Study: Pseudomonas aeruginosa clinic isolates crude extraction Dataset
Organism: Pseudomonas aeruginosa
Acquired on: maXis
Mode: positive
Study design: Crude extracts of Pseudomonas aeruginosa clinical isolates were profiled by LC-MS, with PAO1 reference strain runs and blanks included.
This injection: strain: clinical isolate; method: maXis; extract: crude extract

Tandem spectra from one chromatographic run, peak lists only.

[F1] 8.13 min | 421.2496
Dominant (over 30%): 125.055,147.115,153.051,171.061,227.130 | Intermediate (10 to 30%): 107.056,154.058,168.875,169.079,172.072,182.191,264.895,275.072,290.057,290.880,308.379,309.127,332.226,333.162,338.202,361.234,371.211

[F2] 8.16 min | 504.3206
Dominant (over 30%): 236.126,335.213,390.183,392.193,444.305,445.295,501.355,502.315,504.323 | Intermediate (10 to 30%): 125.094,236.152,243.032,254.137,255.146,257.141,258.950,333.191,335.140,388.246,391.945,409.950,442.292

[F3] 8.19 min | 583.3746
Dominant (over 30%): 239.158,385.214,583.372 | Intermediate (10 to 30%): 240.158,287.019,386.218,426.222,437.310,563.345,565.375,567.361,581.377 | Minor (up to 10%): 147.063,238.035,286.177,300.189,321.913,326.066,357.188,389.775,435.320,452.984

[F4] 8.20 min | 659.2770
Dominant (over 30%): 659.276 | Intermediate (10 to 30%): 517.759 | Minor (up to 10%): 173.017,260.158,264.834,277.006,291.165,344.113,370.150,375.199,407.156,410.841,421.035,449.776,457.176,472.169,531.618,590.356,640.452,644.081,645.506,646.244

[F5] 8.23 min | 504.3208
Dominant (over 30%): 190.116,254.134,332.181,393.197,444.299,504.320 | Intermediate (10 to 30%): 208.138,231.138,235.122,236.126,255.141,270.091,271.190,274.153,285.226,294.354,313.236,321.221,324.330,344.227,388.241,502.397

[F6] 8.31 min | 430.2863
Dominant (over 30%): 318.162,430.287 | Intermediate (10 to 30%): 90.982,189.041,295.190,319.168,331.215,428.336 | Minor (up to 10%): 110.889,136.040,141.017,149.055,166.082,220.982,221.050,262.096,265.138,277.092,291.138,310.167,345.187,427.338

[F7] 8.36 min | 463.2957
Dominant (over 30%): 331.210,463.297 | Intermediate (10 to 30%): 171.926,193.127,202.136,236.956,281.106,289.126,295.191,296.200,299.069,302.823,303.921,305.122,306.214,307.196,313.200,316.893,329.234,351.169,351.178,352.214

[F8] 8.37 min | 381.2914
Dominant (over 30%): 295.190,296.195,313.199,331.208 | Intermediate (10 to 30%): 48.903,111.081,131.003,135.114,170.996,205.082,213.033,227.047,314.197,317.202,317.361,321.197,332.210,333.256,340.940,341.229,359.229,360.237

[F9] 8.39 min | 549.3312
Dominant (over 30%): 276.155,378.217,437.207,549.332 | Intermediate (10 to 30%): 49.978,172.072,225.074,251.149,277.160,304.155,322.154,332.224,341.235,374.210,377.182,377.220,379.219,403.744,434.229,489.310,490.329,491.345

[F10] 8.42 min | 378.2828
Dominant (over 30%): 65.996,112.025,130.999,223.045,245.156,249.255,267.266,295.182,313.203,323.210,331.210,341.225,341.303,359.237,378.284 | Intermediate (10 to 30%): 98.968,107.967,227.035,257.253,263.170,336.182,337.166

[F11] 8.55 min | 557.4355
Dominant (over 30%): 378.283,378.787 | Minor (up to 10%): 251.098,273.198,288.910,300.232,317.078,359.252,360.218,378.002,378.392,379.282,379.773,380.346,381.295,387.289,420.072,460.803,511.779,517.379,554.350,555.344

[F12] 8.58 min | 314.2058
Dominant (over 30%): 146.056,175.061,188.067,189.072,314.204 | Intermediate (10 to 30%): 72.077,130.064,144.021,149.901,163.117,176.074,184.073,186.054,200.062,226.074,232.925,250.122,254.869,271.275,292.889,299.014,308.145
